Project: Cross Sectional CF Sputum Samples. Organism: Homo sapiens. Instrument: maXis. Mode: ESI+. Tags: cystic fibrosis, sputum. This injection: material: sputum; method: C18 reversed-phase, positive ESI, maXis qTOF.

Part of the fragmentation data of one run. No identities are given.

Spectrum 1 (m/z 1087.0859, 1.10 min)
WEAK (≤ 20 %): 120.067	132.089	166.071	166.108	174.028	196.025	198.073	282.131	291.032	446.272	449.149	713.138	727.259	754.180	755.818	788.061	837.831	922.133	924.006	980.211 | STRONG (> 20 %): 922.009	923.006

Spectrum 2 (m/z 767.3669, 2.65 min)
WEAK (≤ 20 %): 127.066	186.069	252.135	269.152	352.189	354.147	370.222	506.321	541.281	545.219	565.269	566.275	613.286	634.294	635.301	749.352 | STRONG (> 20 %): 155.070	380.187	437.207	635.269	652.302	767.362

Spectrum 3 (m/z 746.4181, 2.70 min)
WEAK (≤ 20 %): 138.041	155.069	195.094	216.081	242.064	258.104	283.163	289.065	349.180	352.190	380.227	486.253	495.282	593.343	631.356	632.355 | STRONG (> 20 %): 136.048	152.041	252.125	477.279	592.342	746.415

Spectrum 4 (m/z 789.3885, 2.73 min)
WEAK (≤ 20 %): 135.044	167.065	235.111	252.133	326.152	446.234	539.279	629.296	636.320	637.309	669.319	675.327	732.358	773.369 | STRONG (> 20 %): 136.046	155.067	216.075	349.176	538.260	635.311	674.330	789.385

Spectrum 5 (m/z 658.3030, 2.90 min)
WEAK (≤ 20 %): 127.069	189.074	196.067	247.095	270.101	302.121	398.216	658.299 | STRONG (> 20 %): 110.056	116.052	129.086	187.067	204.087	213.075	215.129	226.106	252.129	301.109	349.176	398.163	416.174	417.176

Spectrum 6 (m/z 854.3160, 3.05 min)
WEAK (≤ 20 %): 138.042 | STRONG (> 20 %): 217.080	230.066	240.092	258.101	276.129	277.110	294.139	295.143	345.096	345.136	432.133	456.132	543.170	544.162	561.178	578.206	671.222	689.234	690.243	836.304	854.314

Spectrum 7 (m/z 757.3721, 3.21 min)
WEAK (≤ 20 %): 213.079	228.123	229.108	229.145	243.127	270.098	286.137	287.127	288.125	340.179	370.164	399.164	497.230	498.222	511.243	517.247	640.294	739.373 | STRONG (> 20 %): 398.162	515.243	516.244	757.370

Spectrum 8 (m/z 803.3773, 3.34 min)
STRONG (> 20 %): 115.070	245.066	280.158	296.081	309.195	327.196	389.131	415.250	416.257	424.214	472.275	555.203	559.303	573.215	640.288	641.282	651.289	668.285	669.294	686.298	687.299	803.374

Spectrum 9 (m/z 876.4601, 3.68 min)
WEAK (≤ 20 %): 86.077	245.124	316.167	342.173	342.237	359.190	439.232	440.242	517.277	528.147	535.285	536.283	596.565	634.336	729.391	730.388	761.392	872.437 | STRONG (> 20 %): 438.230	632.336	633.343	876.459

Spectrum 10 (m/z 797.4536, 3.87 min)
WEAK (≤ 20 %): 86.074	120.064	126.036	169.120	213.117	226.113	288.126	311.173	409.231	488.296	504.343	603.337	699.383 | STRONG (> 20 %): 310.169	407.225	408.226	504.279	505.274	601.333	602.339	698.377	797.454

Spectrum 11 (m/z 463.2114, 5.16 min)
WEAK (≤ 20 %): 81.045	82.049	91.036	146.056	149.005	167.075	174.083	181.960	186.032	196.100	197.107	215.048	224.094	238.112	247.996	250.214	253.181	262.799	272.143	460.310 | STRONG (> 20 %): 252.130	253.135

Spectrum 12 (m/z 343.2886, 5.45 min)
WEAK (≤ 20 %): 71.888	93.052	95.071	101.893	105.015	109.084	123.105	124.100	125.085	133.995	163.057	165.077	183.163	226.203	226.257	233.008	240.188	241.228	242.230	245.048	245.099 | STRONG (> 20 %): 240.222

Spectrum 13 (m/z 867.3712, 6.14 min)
WEAK (≤ 20 %): 132.085	176.098	221.031	287.877	316.076	356.115	391.933	393.292	400.245	403.873	436.242	437.183	455.167	456.185	490.298	513.144	527.765	576.820	680.853	693.569 | STRONG (> 20 %): 453.164	454.168

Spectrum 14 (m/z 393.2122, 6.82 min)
WEAK (≤ 20 %): 80.929	85.888	96.935	144.031	145.037	145.085	155.012	161.118	169.075	173.030	174.038	191.044	192.044	232.032	283.091	308.202	319.137	337.146	338.782	355.178 | STRONG (> 20 %): 172.026	190.039

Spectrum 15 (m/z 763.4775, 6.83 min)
WEAK (≤ 20 %): 84.022	104.090	105.091	184.093	190.043	217.123	270.042	329.227	395.961	446.326	495.143	515.240	515.803	560.339	576.376	646.304	669.402	760.559 | STRONG (> 20 %): 184.060	459.251	518.318	519.321

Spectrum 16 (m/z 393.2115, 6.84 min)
WEAK (≤ 20 %): 81.092	116.026	124.080	128.031	133.092	149.010	163.161	171.046	173.033	191.045	249.102	250.145	319.135	320.142	337.149	338.144	347.205 | STRONG (> 20 %): 172.026	190.039

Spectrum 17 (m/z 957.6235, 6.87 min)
WEAK (≤ 20 %): 104.033	213.134	439.303	449.102	459.249	460.291	462.300	480.309	496.336	497.342	519.426	520.317	520.354	524.280	530.256	544.347	717.274 | STRONG (> 20 %): 104.090	184.058	518.320	519.321	522.350

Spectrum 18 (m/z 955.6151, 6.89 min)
WEAK (≤ 20 %): 86.078	98.964	104.090	105.093	184.064	332.996	339.276	371.111	381.946	412.060	442.973	482.297	482.365	496.348	496.763	518.393	520.324	523.353	544.333 | STRONG (> 20 %): 518.315	519.323	522.350

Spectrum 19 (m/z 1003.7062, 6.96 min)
WEAK (≤ 20 %): 184.065	443.257	481.346	483.358	496.397	502.323	503.328	505.328	518.307	544.335	546.339	560.269	583.456	981.656	1001.692	1003.702 | STRONG (> 20 %): 104.088	480.342	482.356	504.339	522.352	523.354

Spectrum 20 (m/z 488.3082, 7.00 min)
WEAK (≤ 20 %): 93.048	95.064	100.033	123.120	154.996	176.979	181.789	199.133	239.224	315.279	323.202	365.298	365.347	415.274	428.258	443.247	446.267	448.262 | STRONG (> 20 %): 98.967	313.267	314.272	445.265

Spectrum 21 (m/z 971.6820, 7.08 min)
WEAK (≤ 20 %): 104.089	445.278	464.308	488.300	502.314	508.281	508.444	510.372	530.353	531.359 | STRONG (> 20 %): 508.373	509.379

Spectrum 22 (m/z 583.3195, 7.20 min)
WEAK (≤ 20 %): 77.017	85.083	93.052	95.066	98.992	104.086	109.082	123.102	181.071	184.064	232.064	232.890	342.302	357.166	377.174	431.389	461.219	464.230	469.268 | STRONG (> 20 %): 98.967	154.996	341.300

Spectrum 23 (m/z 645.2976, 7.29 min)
WEAK (≤ 20 %): 153.957	192.068	233.135	233.226	237.123	287.986	315.147	333.195	341.301	353.236	364.275	368.308	466.238	467.246	474.735	526.287	562.392	569.296 | STRONG (> 20 %): 286.982	304.999	365.127	465.235

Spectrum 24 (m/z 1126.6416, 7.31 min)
WEAK (≤ 20 %): 106.033	342.305	343.305	421.266	422.272	509.301	524.368	525.373	526.380	528.317	546.343	548.289	549.288 | STRONG (> 20 %): 341.300	508.300	526.312	527.316

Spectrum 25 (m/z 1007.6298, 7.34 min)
WEAK (≤ 20 %): 184.062	342.305	421.266	464.309	465.310	484.328	525.374	526.307 | STRONG (> 20 %): 341.299	482.321	483.323	524.366

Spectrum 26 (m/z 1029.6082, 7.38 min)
WEAK (≤ 20 %): 184.072	206.042	207.988	342.315	367.312	443.254	490.323	504.373	507.315	508.359	514.148	524.363	526.283	592.250	950.087	984.479	1029.594 | STRONG (> 20 %): 504.303	505.304	546.353	548.291	549.299

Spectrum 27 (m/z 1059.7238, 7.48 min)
WEAK (≤ 20 %): 231.169	247.095	287.859	297.107	331.253	454.862	481.371	497.418	508.327	526.399	542.859	544.968	548.290	562.345	635.384	920.528	938.497	1048.755 | STRONG (> 20 %): 524.370	525.371	546.346	547.363

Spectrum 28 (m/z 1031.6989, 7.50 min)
WEAK (≤ 20 %): 104.092	153.819	324.937	340.254	482.325	487.288	490.315	504.304	506.352	508.339	509.337	526.272	548.287	548.358	549.302	570.283	572.383	873.503 | STRONG (> 20 %): 524.366	525.372	546.353	547.354

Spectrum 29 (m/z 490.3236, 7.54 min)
WEAK (≤ 20 %): 120.948	145.982	172.946	183.129	217.070	318.321	319.311	368.316	379.034	429.259	435.855	448.109	449.283	464.230	488.306 | STRONG (> 20 %): 176.982	177.989	367.314	445.261	446.272	447.281	448.282

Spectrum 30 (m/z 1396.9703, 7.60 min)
WEAK (≤ 20 %): 468.335	931.653	932.654	933.657 | STRONG (> 20 %): 466.326	467.329

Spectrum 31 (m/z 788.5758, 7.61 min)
WEAK (≤ 20 %): 176.979	345.229	427.254	446.267	490.321	605.547 | STRONG (> 20 %): 184.062	445.265	488.308	489.310

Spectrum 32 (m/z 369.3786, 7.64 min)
WEAK (≤ 20 %): 87.025	95.065	97.081	127.081	152.965	173.087	193.185	196.978	228.980	230.031	246.976	254.135	268.261	301.761	309.176	309.267	310.267	325.329	367.150 | STRONG (> 20 %): 324.320	326.336	369.380

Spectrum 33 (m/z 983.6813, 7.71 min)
WEAK (≤ 20 %): 246.786	333.312	338.339	422.152	447.158	449.305	491.329	510.294	515.318	516.344	530.352	532.419	584.220	713.451	975.691 | STRONG (> 20 %): 471.282	488.303	492.340	493.339	494.354	514.316	532.366

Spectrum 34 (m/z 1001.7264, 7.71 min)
WEAK (≤ 20 %): 295.342	334.027	339.276	341.296	488.309	508.475	509.378	533.372	537.312	557.275 | STRONG (> 20 %): 168.050	492.342	508.375	510.291	510.390	511.389	514.325	515.313	531.355	532.372	535.307	536.307

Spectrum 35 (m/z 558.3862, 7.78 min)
WEAK (≤ 20 %): 99.098	142.100	146.965	157.076	173.085	198.962	200.972	222.134	227.068	258.272	261.149	313.286	329.238	343.231	410.910	457.295	465.235	501.330	558.387 | STRONG (> 20 %): 104.090	499.311	500.312

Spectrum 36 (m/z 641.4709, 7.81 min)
WEAK (≤ 20 %): 87.028	104.090	133.078	164.913	175.097	201.110	203.034	211.029	234.111	275.044	288.920	311.101	322.238	323.260	341.297	345.233	347.305	451.220	497.295	499.297 | STRONG (> 20 %): 343.215	344.220

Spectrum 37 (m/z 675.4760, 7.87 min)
WEAK (≤ 20 %): 87.023	89.052	166.077	232.129	239.147	298.095	305.739	330.237	331.163	344.218	350.264	373.319	422.234	436.366	464.161	546.357	558.385 | STRONG (> 20 %): 133.070	177.100	184.065	199.114	351.242

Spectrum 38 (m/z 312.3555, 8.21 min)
WEAK (≤ 20 %): 86.085	97.047	107.075	108.052	110.060	119.073	141.031	148.072	149.046	169.044	174.088	174.976	182.876	189.112	190.915	210.092	211.090	230.098	253.106	278.198 | STRONG (> 20 %): 105.017	312.356

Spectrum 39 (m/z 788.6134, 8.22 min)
WEAK (≤ 20 %): 45.050	95.069	125.118	135.102	146.968	166.051	185.071	186.065	221.122	256.148	297.094	339.277	341.303	352.284	353.285	507.355	601.539	606.553	785.583 | STRONG (> 20 %): 184.062	605.546	788.618

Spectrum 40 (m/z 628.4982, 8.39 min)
WEAK (≤ 20 %): 89.041	120.067	133.072	135.077	146.981	167.191	177.102	231.046	254.186	286.304	300.195	351.203	353.262	367.322	484.383	492.184	494.352	567.337	602.583	626.334 | STRONG (> 20 %): 299.189	373.203

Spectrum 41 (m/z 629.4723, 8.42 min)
WEAK (≤ 20 %): 104.092	109.080	139.101	143.092	151.993	156.089	177.105	184.066	204.056	265.161	286.297	299.061	301.027	323.246	351.240	353.256	354.258	421.361	486.244 | STRONG (> 20 %): 146.966	299.189	300.196

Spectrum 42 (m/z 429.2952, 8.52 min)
WEAK (≤ 20 %): 83.026	86.076	96.072	116.055	119.069	121.082	123.101	131.033	153.078	161.081	184.998	244.157	250.217	263.222	319.289	324.277	325.271	328.077	337.195	372.199	427.308 | STRONG (> 20 %): 429.293

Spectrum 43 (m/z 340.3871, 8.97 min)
WEAK (≤ 20 %): 81.049	83.064	85.083	95.063	97.081	111.101	164.130	171.103	175.142	184.199	187.075	214.110	215.188	217.117	234.093	251.118	266.071	270.068	282.265	297.141	324.318 | STRONG (> 20 %): 340.386

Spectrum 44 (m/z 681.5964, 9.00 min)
WEAK (≤ 20 %): 104.086	184.061	186.079	197.076	207.017	259.215	327.222	337.098	337.155	337.217	339.237	340.163	340.285	344.178	366.221	378.247	443.374	553.369 | STRONG (> 20 %): 339.282	365.297	366.303	377.235

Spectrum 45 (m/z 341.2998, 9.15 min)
STRONG (> 20 %): 83.026	109.082	119.051	131.095	167.098	177.102	215.095	222.075	229.116	229.182	262.858	282.272	297.145	314.181	337.718	338.102	339.064	339.258	341.304

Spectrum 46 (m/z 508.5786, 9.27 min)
WEAK (≤ 20 %): 51.046	105.052	121.152	126.079	132.968	170.961	181.016	225.105	250.067	254.234	254.274	256.251	257.258	270.304	282.303	285.101	311.365	315.215	330.235	506.247 | STRONG (> 20 %): 365.191	508.577

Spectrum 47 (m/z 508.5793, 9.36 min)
WEAK (≤ 20 %): 81.049	95.067	98.966	115.066	137.043	142.935	154.998	168.071	168.946	183.033	254.280	256.283	282.272	288.944	363.283	367.322	391.949	400.290	405.293	450.250	463.220 | STRONG (> 20 %): 508.579

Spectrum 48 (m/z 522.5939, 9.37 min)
WEAK (≤ 20 %): 104.909	134.984	176.058	184.072	201.113	226.210	231.158	234.967	243.065	248.228	257.104	272.249	368.385	393.166	448.369	464.907	466.249	502.463	504.375 | STRONG (> 20 %): 350.366	465.223	522.595

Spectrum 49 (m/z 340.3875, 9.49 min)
WEAK (≤ 20 %): 194.844	203.120	210.106	211.081	212.085	244.108	255.116	267.078	296.136	297.148	320.164 | STRONG (> 20 %): 340.385

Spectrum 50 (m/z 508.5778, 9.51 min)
WEAK (≤ 20 %): 85.044	97.023	107.067	121.085	122.088	149.997	180.892	184.883	216.991	254.277	256.255	256.282	261.185	270.307	280.264	282.131	282.328	449.233	450.250	465.233	505.459 | STRONG (> 20 %): 508.577

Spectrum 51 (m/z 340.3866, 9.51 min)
WEAK (≤ 20 %): 75.051	123.043	147.077	148.074	149.090	159.104	160.093	185.862	207.109	214.084	215.077	222.063	243.047	248.068	267.091	279.284	284.179	296.142	300.293	337.342 | STRONG (> 20 %): 340.389

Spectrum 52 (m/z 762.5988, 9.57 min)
WEAK (≤ 20 %): 97.082	146.971	183.169	183.967	184.112	185.062	186.073	186.095	220.856	236.230	270.199	278.135	284.805	337.097	365.300	484.194	562.520	619.496	707.502	709.512	760.539 | STRONG (> 20 %): 184.062

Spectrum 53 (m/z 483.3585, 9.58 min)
WEAK (≤ 20 %): 82.045	103.906	132.082	135.099	173.009	191.176	235.220	247.095	256.301	267.280	334.338	425.169	437.420	483.360 | STRONG (> 20 %): 95.072	172.063	264.258	266.275	324.268	341.306	480.551	481.550

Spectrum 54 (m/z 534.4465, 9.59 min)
WEAK (≤ 20 %): 90.956	98.090	154.990	160.844	165.079	168.023	176.024	188.075	190.056	207.048	211.119	215.048	242.275	330.234	350.127	351.106	359.142	361.156	516.495	517.473	532.406 | STRONG (> 20 %): 534.446

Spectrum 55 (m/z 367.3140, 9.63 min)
STRONG (> 20 %): 94.054	95.069	121.084	123.105	135.081	144.050	146.088	149.044	169.140	179.134	188.137	282.158	322.338	324.313	325.149	325.314	350.123	350.268	367.318

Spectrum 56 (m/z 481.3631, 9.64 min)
STRONG (> 20 %): 77.022	99.098	132.087	139.064	140.052	166.057	200.105	210.080	213.854	246.090	254.272	257.248	265.258	282.312	290.267	307.243	324.266	325.273	336.131	439.299	463.338	481.360

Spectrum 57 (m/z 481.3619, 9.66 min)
STRONG (> 20 %): 95.067	132.087	135.097	139.064	140.069	154.998	196.056	208.929	212.227	219.205	243.276	258.269	261.191	266.285	281.237	311.288	324.272	363.161	380.351	381.282	381.352	479.351

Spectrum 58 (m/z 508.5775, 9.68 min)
WEAK (≤ 20 %): 85.083	95.063	119.028	132.085	133.085	167.026	172.067	177.113	185.970	209.067	254.281	255.078	258.323	270.307	270.807	292.300	297.337	356.250	356.277	450.245	482.931 | STRONG (> 20 %): 508.579

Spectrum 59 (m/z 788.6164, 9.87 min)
WEAK (≤ 20 %): 98.970	121.084	124.972	137.125	146.970	153.152	185.072	189.153	221.129	244.151	288.877	324.888	352.283	363.298	597.485	603.536	767.572	785.594	788.620 | STRONG (> 20 %): 184.062	605.549	606.556

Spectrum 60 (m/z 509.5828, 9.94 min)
WEAK (≤ 20 %): 105.054	149.007	166.082	211.199	264.225	280.298	281.261	284.313	365.203 | STRONG (> 20 %): 57.977	145.092	184.875	228.220	254.276	262.242	263.232	270.309	280.253	282.308	490.457	492.544	509.585

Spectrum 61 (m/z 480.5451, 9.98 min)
WEAK (≤ 20 %): 89.039	94.046	133.032	133.080	162.986	163.128	171.108	184.876	191.036	236.229	248.033	254.297	262.239	270.270	270.306	282.308	365.167	380.323	421.202	442.286	474.371 | STRONG (> 20 %): 480.546

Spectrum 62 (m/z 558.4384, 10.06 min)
STRONG (> 20 %): 103.993	116.064	158.956	184.874	184.969	189.014	228.124	239.028	262.265	269.177	293.987	356.055	419.348	445.365	471.152	479.421	489.326	490.487	514.365	520.519	521.581	558.442

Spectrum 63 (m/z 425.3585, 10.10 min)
WEAK (≤ 20 %): 87.953	98.968	107.069	115.967	121.087	146.964	162.051	173.122	185.878	193.114	203.060	209.076	214.148	243.050	255.046	259.952	280.201	321.247	371.153	393.261	423.179 | STRONG (> 20 %): 425.354
